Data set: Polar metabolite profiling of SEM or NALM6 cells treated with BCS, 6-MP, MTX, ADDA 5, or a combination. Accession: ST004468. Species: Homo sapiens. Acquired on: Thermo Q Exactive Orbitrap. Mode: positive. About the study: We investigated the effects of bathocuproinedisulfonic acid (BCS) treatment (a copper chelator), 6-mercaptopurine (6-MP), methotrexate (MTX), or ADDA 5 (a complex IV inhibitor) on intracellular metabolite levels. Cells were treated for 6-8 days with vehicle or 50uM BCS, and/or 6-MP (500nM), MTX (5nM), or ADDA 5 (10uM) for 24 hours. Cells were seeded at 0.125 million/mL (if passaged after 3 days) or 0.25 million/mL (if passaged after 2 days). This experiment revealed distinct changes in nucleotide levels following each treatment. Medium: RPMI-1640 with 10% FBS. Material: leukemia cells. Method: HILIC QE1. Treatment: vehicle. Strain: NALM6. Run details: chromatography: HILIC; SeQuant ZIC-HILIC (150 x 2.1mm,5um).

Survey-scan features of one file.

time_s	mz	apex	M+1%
387	173.092	9.3e5	-
389	162.112	6.4e6	9
392	189.087	9.6e6	7
392	249.108	6.0e6	10
392	525.146	3.6e6	19
392	261.108	3.3e6	9
392	171.076	3.1e6	9
392	202.071	1.8e6	-
392	191.102	1.3e6	-
392	208.045	1.2e6	-
392	359.108	9.3e5	-
392	153.066	8.3e5	-
394	250.092	3.5e6	-
394	329.061	3.4e6	13
394	230.027	2.9e6	6
394	292.102	1.9e6	-
394	234.097	1.7e6	11
394	351.043	1.2e6	13
394	190.034	9.4e5	-
394	184.060	8.6e5	-
397	141.066	1.3e6	-
399	166.053	8.4e6	5
399	172.067	3.3e6	-
399	149.026	1.1e6	-
400	278.087	2.7e6	10
400	228.195	9.7e5	-
400	144.065	8.6e5	-
405	225.048	1.6e6	8
408	203.066	4.8e7	8
408	185.055	2.3e7	7
408	167.045	1.0e7	8
408	137.034	7.3e6	7
408	235.092	2.3e6	11
408	121.039	9.7e5	-
410	247.057	2.2e6	-
413	155.045	3.6e6	6
415	323.012	3.2e6	7
415	192.050	2.3e6	8
415	319.005	1.8e6	13
415	248.076	1.7e6	-
415	187.071	1.6e6	8
415	125.084	1.5e6	-
415	178.071	1.4e6	-
415	293.097	1.3e6	13
415	760.584	1.1e6	-
415	216.086	1.1e6	-
415	122.081	1.1e6	-
415	294.081	8.6e5	-
416	162.076	1.7e6	6
420	217.081	2.8e6	10
420	253.104	1.7e6	-
420	172.060	1.1e6	-
434	202.034	1.7e6	8
434	257.076	1.2e6	-
436	304.066	1.7e6	12
436	319.077	1.1e6	11
436	208.081	8.3e5	-
437	165.087	4.0e6	-
437	231.097	1.2e6	10
444	132.065	4.5e6	-
444	132.076	1.7e6	-
445	194.066	1.4e6	-
445	150.076	1.1e6	-
447	219.097	7.7e6	9
447	238.092	1.2e6	11
448	201.087	1.5e6	9
450	124.087	1.8e8	-
450	98.071	7.8e6	-
450	296.131	2.0e6	18
450	99.079	1.9e6	-
450	125.084	1.8e6	-
452	441.162	1.2e7	20
452	412.117	3.2e6	13
452	124.082	1.1e6	-
452	124.083	8.5e5	-
453	411.120	1.0e6	-
456	233.076	1.1e7	10
456	215.066	3.1e6	10
456	74.060	1.1e6	-
458	133.080	7.8e6	10
458	713.066	4.1e6	-
458	86.060	2.7e6	-
458	258.098	2.7e6	-
458	717.060	1.7e6	-
458	709.072	1.6e6	-
458	280.091	1.6e6	10
458	258.091	1.1e6	-
458	446.053	1.1e6	-
458	132.071	1.1e6	-
458	444.056	1.0e6	-
458	499.056	8.8e5	-
460	259.107	1.2e6	-
461	258.110	3.6e8	9
461	132.076	1.6e8	0
461	132.066	7.8e7	6
461	203.066	5.3e7	7
461	120.065	1.2e7	4
461	185.055	1.1e7	7
461	125.076	4.3e6	-
461	184.073	4.2e6	5
461	102.055	4.1e6	-
461	167.045	3.8e6	9
461	212.095	3.4e6	-
461	338.050	1.8e6	-
461	305.097	1.7e6	12
461	225.048	1.7e6	-
461	114.066	1.6e6	-
461	133.073	1.6e6	-
461	340.047	1.6e6	-
461	114.055	1.5e6	-
461	296.097	1.1e6	-
461	174.039	1.1e6	-
461	319.063	1.1e6	-
461	124.999	9.9e5	-
461	336.052	9.7e5	-
461	159.076	8.7e5	-
461	179.040	8.3e5	-
463	711.069	3.3e6	8
463	715.063	3.1e6	-
463	258.128	9.8e5	-
466	170.057	7.8e6	4
468	90.055	6.3e6	3
468	345.056	5.7e6	12
468	118.086	5.2e6	6
468	268.102	2.4e6	-
468	348.070	2.2e6	11
468	367.038	1.7e6	14
468	74.096	1.5e6	-
468	155.045	1.4e6	7
468	94.062	1.3e6	-
468	191.066	1.2e6	-
468	158.154	1.1e6	10
468	323.094	1.0e6	-
468	166.071	9.0e5	-
474	147.076	2.7e7	-
474	130.050	1.6e7	-
474	146.092	1.8e6	-
477	132.076	1.4e7	-
477	664.115	1.2e7	23
479	123.055	2.2e6	6
484	104.107	8.6e6	-
484	169.058	1.6e6	-
484	148.073	1.5e6	-
484	147.081	1.1e6	-
485	147.069	8.6e5	-
489	125.090	1.1e7	2
489	125.084	1.8e6	-
489	124.083	9.2e5	-
490	126.022	2.0e7	-
490	249.108	7.2e6	10
490	171.076	4.5e6	7
490	147.071	9.8e5	-
492	98.071	7.2e6	5
492	99.079	1.9e6	-
492	124.082	1.0e6	-
492	124.090	9.3e5	-
493	147.076	1.8e8	0
493	148.079	1.0e7	2
493	268.102	3.2e6	9
493	101.071	2.6e6	-
495	130.050	1.1e8	6
495	133.060	1.0e7	11
495	361.057	2.4e6	13
495	361.182	1.2e6	12
495	247.092	1.0e6	-
495	147.082	1.0e6	-
498	263.087	2.4e7	9
498	368.082	6.2e6	-
498	233.076	4.8e6	8
498	333.086	4.7e6	12
498	177.039	4.6e6	7
498	191.066	1.7e6	-
498	383.038	1.7e6	11
498	373.037	1.5e6	11
498	192.050	1.4e6	-
498	329.061	1.3e6	-
498	336.090	1.0e6	-
498	174.039	8.5e5	-
498	166.071	8.4e5	-
498	293.097	8.3e5	-
501	351.055	1.7e6	11
503	133.061	2.3e7	-
503	245.076	2.7e6	8
503	218.066	2.3e6	10
503	294.081	2.1e6	10
503	87.055	2.0e6	-
503	250.092	1.6e6	11
503	116.034	1.4e6	-
503	104.070	1.1e6	-
503	206.066	1.0e6	-
503	141.018	9.9e5	-
503	483.109	8.7e5	-
509	102.055	1.5e7	4
509	148.053	1.8e6	-
509	148.051	8.5e5	-
511	148.060	3.2e8	6
511	84.044	1.5e7	4
511	154.074	3.2e6	-
511	184.066	3.0e6	-
511	149.057	1.2e6	-
513	184.073	4.8e8	5
513	367.139	2.9e7	12
513	84.044	1.5e7	4
513	206.055	5.8e6	6
513	125.000	1.8e6	-
513	185.070	1.6e6	-
513	148.065	1.4e6	-
514	106.050	3.1e6	-
514	216.063	3.1e6	6
514	76.039	2.5e6	-
514	184.080	1.7e6	-
516	125.090	6.3e6	-
516	144.065	2.8e6	-
518	98.071	6.7e6	-
518	99.079	1.7e6	-
518	125.084	1.1e6	-
518	100.063	1.1e6	-
522	162.076	2.7e7	7
522	180.086	8.3e6	8
522	262.050	3.9e6	-
522	399.144	3.8e6	19
522	280.136	1.8e6	-
522	350.071	1.3e6	16
522	220.081	1.2e6	9
522	118.061	8.6e5	-
524	144.065	5.0e6	7
524	263.087	3.8e6	15
524	688.134	2.1e6	26
524	192.050	1.7e6	-
526	88.039	1.2e6	-
527	125.090	6.7e6	-
530	505.069	6.5e7	21
530	477.080	1.2e7	20
530	508.072	1.1e7	17
530	134.045	7.0e6	4
530	118.086	5.0e6	-
530	459.070	2.9e6	16
530	527.051	2.5e6	19
530	216.086	1.9e6	11
530	306.075	1.5e6	10
530	308.090	1.5e6	13
530	88.039	1.4e6	-
530	165.087	1.0e6	-
530	214.071	8.5e5	13
532	321.092	2.2e6	-
532	196.060	1.9e6	7
532	419.081	1.6e6	19
532	329.061	8.5e5	13
534	120.065	1.8e6	-
540	166.071	5.0e7	-
545	250.092	5.0e6	10
545	275.087	1.9e6	11
545	158.154	1.6e6	-
545	245.113	1.2e6	11
545	205.082	8.5e5	-
546	166.071	1.2e8	-
546	428.036	2.5e6	13
546	320.108	1.8e6	15
553	166.071	1.6e8	5
553	120.065	4.4e6	5
553	118.086	3.0e6	-
554	608.088	5.4e6	20
554	204.086	1.8e6	10
554	232.081	1.7e6	-
554	74.096	1.4e6	-
554	138.055	1.2e6	-
558	125.090	5.4e6	-
558	131.034	1.6e6	8
559	296.097	6.2e6	8
559	402.087	6.1e6	15
559	210.060	4.9e6	6
559	278.087	4.9e6	10
559	165.087	4.3e6	-
559	293.097	3.9e6	13
559	192.050	3.4e6	6
559	322.076	2.4e6	12
559	384.077	1.9e6	-
559	407.043	1.8e6	13
559	340.087	1.7e6	-
559	366.066	1.4e6	-
559	231.097	1.4e6	9
559	251.087	1.4e6	-
559	295.113	1.2e6	-
559	319.077	1.2e6	-
559	303.082	1.1e6	-
559	128.034	1.1e6	-
559	260.076	1.1e6	-
559	385.061	1.1e6	-
559	174.039	1.0e6	-
559	276.071	9.3e5	-
559	277.103	8.9e5	-
559	294.081	8.9e5	11
569	102.055	4.7e6	5
569	112.039	3.0e6	6
569	291.082	1.4e6	11
569	365.082	1.4e6	-
571	204.050	3.5e6	8
571	350.071	2.7e6	14
571	191.066	2.5e6	9
571	332.061	1.1e6	13
571	231.011	8.6e5	-
571	390.064	8.4e5	13
571	158.045	8.4e5	-
571	339.103	8.4e5	-
572	263.123	1.5e6	14
572	314.108	1.4e6	11
572	337.087	9.3e5	11
572	230.066	8.7e5	-
577	125.090	5.1e6	3
577	102.055	2.8e6	-
579	125.084	8.7e5	-
588	166.071	5.3e6	-
588	118.086	3.3e6	-
592	347.072	2.2e6	-
596	369.054	9.3e5	12
603	340.087	1.9e6	13
605	124.087	6.6e7	-
609	210.060	5.1e6	7
611	166.071	3.4e6	-
611	136.061	2.0e6	-
611	391.098	9.8e5	14
613	405.009	1.8e6	11
616	508.002	1.4e7	11
621	136.061	2.7e6	6
634	74.096	1.1e6	5
657	364.098	1.8e6	13
676	162.076	4.8e6	-
681	180.086	6.6e6	-
688	484.975	2.2e6	11
689	502.002	1.1e6	12
691	98.071	1.1e6	-
696	125.090	1.9e6	-
704	483.991	8.8e5	9
740	124.087	3.0e7	6
763	125.090	1.1e6	-
775	125.090	1.2e6	-
780	184.073	1.8e6	6
780	148.060	1.0e6	5
780	74.096	8.6e5	-
780	166.071	8.5e5	-
795	322.076	4.5e6	13
795	344.058	3.7e6	12
806	74.096	1.0e6	-
808	155.127	1.0e6	-
821	124.087	2.7e7	6
821	74.096	8.7e5	-
822	175.119	5.3e6	-
834	136.062	1.1e6	-
842	175.119	3.9e7	7
842	185.127	1.1e7	0
854	99.079	9.0e5	-
862	74.096	2.2e6	-
886	124.087	7.7e6	-
899	124.087	1.4e6	-
914	124.087	6.1e6	-
939	124.087	1.6e6	-
950	798.998	8.9e5	36
1006	146.165	4.0e6	-
1007	163.071	2.2e6	6
1014	146.165	4.4e6	-
1030	146.165	4.5e6	-
1030	165.087	3.3e6	-
